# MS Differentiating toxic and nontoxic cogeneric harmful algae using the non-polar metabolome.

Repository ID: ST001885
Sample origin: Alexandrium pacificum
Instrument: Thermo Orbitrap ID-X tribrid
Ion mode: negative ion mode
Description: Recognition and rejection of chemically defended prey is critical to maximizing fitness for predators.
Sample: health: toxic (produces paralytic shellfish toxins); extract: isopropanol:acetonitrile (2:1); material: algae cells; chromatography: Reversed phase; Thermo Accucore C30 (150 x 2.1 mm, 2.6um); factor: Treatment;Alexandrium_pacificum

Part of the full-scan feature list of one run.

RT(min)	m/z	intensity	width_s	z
2.41	842.527	2.3e5	3	-
2.41	721.411	2.3e5	4	-
2.41	681.531	2.3e5	6	-
2.41	593.442	2.3e5	4	-
2.41	637.468	2.2e5	6	-
2.41	695.510	2.2e5	6	-
2.41	538.421	2.2e5	9	-
2.41	665.500	2.1e5	14	-
2.41	700.419	2.0e5	2	-
2.41	483.333	2.0e5	4	-
2.41	653.427	2.0e5	7	-
2.41	723.542	2.0e5	3	-
2.41	695.437	1.9e5	5	-
2.41	689.403	1.8e5	5	-
2.41	855.559	1.8e5	10	-
2.41	563.431	1.7e5	4	-
2.41	625.431	1.5e5	3	-
2.41	498.425	1.4e5	4	-
2.41	707.510	1.4e5	6	-
2.41	709.526	1.4e5	22	-
2.41	901.511	1.4e5	4	-
2.42	743.396	6.4e5	6	1
2.42	857.506	5.7e5	6	1
2.42	159.975	5.6e5	7	-
2.42	397.296	5.5e5	4	-
2.42	609.400	4.9e5	3	-
2.42	561.319	4.4e5	3	-
2.42	749.461	3.3e5	3	1
2.42	592.362	3.1e5	3	-
2.42	481.333	2.9e5	3	-
2.42	645.437	2.8e5	4	-
2.42	742.430	2.6e5	4	-
2.42	733.435	2.6e5	4	-
2.42	537.417	2.5e5	10	-
2.42	863.436	2.2e5	6	-
2.42	925.476	1.9e5	7	-
2.42	610.477	1.8e5	8	-
2.42	715.465	1.8e5	3	-
2.42	908.574	1.7e5	7	-
2.42	679.479	1.5e5	7	-
2.42	1053.520	1.5e5	9	-
2.42	1005.482	1.2e5	3	-
2.43	391.262	5.8e5	5	1
2.43	1012.929	5.5e5	6	-
2.43	709.435	4.8e5	6	1
2.43	592.344	3.2e5	2	-
2.43	635.506	2.1e5	4	-
2.43	471.333	2.0e5	6	-
2.43	499.365	1.7e5	4	-
2.43	737.574	1.7e5	3	-
2.43	834.514	1.5e5	4	-
2.43	441.370	1.4e5	3	-
2.43	279.233	1.3e5	6	-
2.44	883.590	4.5e5	6	1
2.44	719.564	4.4e5	3	1
2.44	728.450	3.9e5	4	-
2.44	903.551	3.1e5	2	-
2.44	665.355	2.1e5	5	-
2.44	897.503	2.0e5	8	-
2.44	1005.543	1.9e5	3	-
2.44	884.557	1.6e5	7	-
2.44	779.474	1.6e5	4	-
2.44	822.489	1.4e5	13	-
2.44	701.484	1.4e5	4	-
2.44	671.372	1.3e5	2	-
2.45	746.470	6.6e5	3	1
2.45	455.211	4.3e5	3	-
2.45	536.360	2.2e5	2	-
2.45	897.606	1.4e5	2	-
2.45	745.411	1.2e5	9	-
2.46	621.377	4.8e5	4	1
2.46	665.406	4.3e5	6	1
2.46	803.474	3.3e5	13	1
2.46	591.367	2.8e5	5	-
2.46	475.358	2.4e5	2	-
2.46	323.013	1.4e5	3	-
2.46	962.932	6.2e5	7	1
2.46	558.310	4.5e5	3	-
2.46	576.354	3.6e5	3	-
2.46	825.443	2.4e5	3	1
2.46	1073.543	2.3e5	2	-
2.46	1255.870	1.9e5	3	-
2.46	474.344	1.8e5	3	-
2.46	989.486	1.4e5	5	-
2.46	753.447	1.3e5	2	-
2.46	862.569	1.3e5	2	-
2.46	455.283	1.0e5	3	-
2.47	703.443	3.9e5	8	-
2.47	903.526	2.9e5	4	1
2.47	405.268	1.9e5	3	-
2.47	512.321	1.3e5	3	-
2.47	686.403	9.9e4	3	-
2.47	631.421	9.8e4	2	-
2.47	308.998	9.8e4	7	-
2.48	932.590	4.0e5	7	1
2.48	441.203	3.7e5	4	-
2.48	899.517	2.2e5	5	-
2.48	613.411	1.8e5	4	-
2.48	679.442	1.6e5	7	-
2.48	881.539	1.5e5	7	-
2.48	373.010	1.4e5	23	-
2.48	866.547	1.3e5	10	-
2.49	948.585	6.4e5	7	1
2.49	841.580	6.3e5	5	1
2.49	755.471	4.5e5	3	-
2.49	848.553	3.4e5	5	-
2.49	622.372	2.9e5	3	-
2.49	654.377	2.2e5	3	-
2.49	485.349	1.8e5	4	-
2.49	613.395	1.1e5	4	-
2.50	631.396	5.9e5	4	1
2.50	727.443	1.6e5	3	-
2.50	845.472	1.5e5	3	-
2.50	846.475	1.4e5	3	-
2.50	857.575	1.2e5	5	-
2.50	883.520	1.1e5	10	-
2.50	641.381	1.1e5	2	-
2.51	897.570	6.5e5	6	1
2.51	564.354	5.1e5	4	1
2.51	403.264	4.5e5	3	-
2.51	1062.925	4.0e5	4	1
2.51	742.444	3.7e5	3	1
2.51	883.554	3.2e5	5	-
2.51	431.338	2.6e5	3	-
2.51	913.601	2.5e5	4	-
2.51	744.454	2.3e5	4	1
2.51	952.545	1.9e5	4	2
2.51	832.558	1.7e5	7	1
2.51	839.451	1.5e5	3	-
2.51	1861.094	1.3e5	6	-
2.51	391.001	1.3e5	9	-
2.51	345.104	1.2e5	12	-
2.52	765.435	6.3e5	3	1
2.52	789.493	3.0e5	5	1
2.52	881.636	2.6e5	3	1
2.52	849.556	2.2e5	7	-
2.52	311.259	1.7e5	5	-
2.52	892.580	1.7e5	8	-
2.52	582.481	1.4e5	8	-
2.52	409.369	1.1e5	4	-
2.52	204.989	1.1e5	9	-
2.52	440.383	1.0e5	6	-
2.52	1665.956	1.0e5	5	-
2.53	657.354	6.0e5	4	1
2.53	667.421	4.6e5	7	1
2.53	518.326	3.1e5	4	-
2.53	641.315	3.1e5	3	-
2.53	995.193	1.9e5	3	-
2.53	458.349	1.5e5	6	-
2.53	632.302	1.4e5	2	-
2.53	525.254	1.3e5	3	-
2.53	661.435	1.2e5	3	-
2.54	772.454	5.8e5	3	1
2.54	951.553	4.8e5	3	1
2.54	971.658	4.7e5	2	-
2.54	961.582	4.0e5	3	1
2.54	581.329	3.7e5	2	-
2.54	488.266	3.6e5	3	-
2.54	555.329	3.0e5	3	-
2.54	299.099	2.8e5	12	-
2.54	546.345	2.4e5	3	-
2.54	683.369	2.4e5	3	1
2.54	521.328	2.0e5	4	-
2.54	762.470	2.0e5	4	-
2.54	772.501	1.6e5	3	-
2.54	341.269	1.4e5	3	-
2.54	432.333	1.4e5	3	-
2.54	929.543	1.3e5	6	-
2.54	525.381	1.3e5	10	-
2.54	355.019	1.2e5	13	-
2.54	581.514	1.2e5	4	-
2.54	341.004	1.2e5	23	-
2.54	739.419	1.1e5	7	-
2.54	259.002	9.9e4	11	-
2.55	1075.559	5.2e5	4	1
2.55	681.458	4.4e5	9	1
2.55	865.543	3.5e5	6	-
2.55	671.391	2.8e5	4	1
2.55	491.411	2.4e5	3	-
2.55	684.451	2.3e5	3	1
2.55	1029.570	2.2e5	3	1
2.55	1137.586	1.7e5	4	1
2.55	641.107	1.5e5	3	-
2.55	706.462	1.3e5	12	-
2.55	795.437	1.1e5	6	-
2.55	776.481	1.1e5	4	-
2.55	522.462	9.9e4	3	-
2.56	683.474	3.5e5	7	1
2.56	655.442	2.3e5	3	-
2.56	855.595	2.2e5	5	1
2.56	532.369	2.1e5	3	-
2.56	876.584	2.0e5	8	-
2.56	433.273	1.8e5	5	-
2.56	523.474	1.5e5	8	-
2.56	607.458	1.1e5	10	-
2.57	949.517	3.0e5	3	1
2.57	961.517	1.8e5	3	-
2.57	629.380	1.7e5	8	-
2.57	327.254	1.0e5	4	-
2.57	497.422	4.7e5	8	-
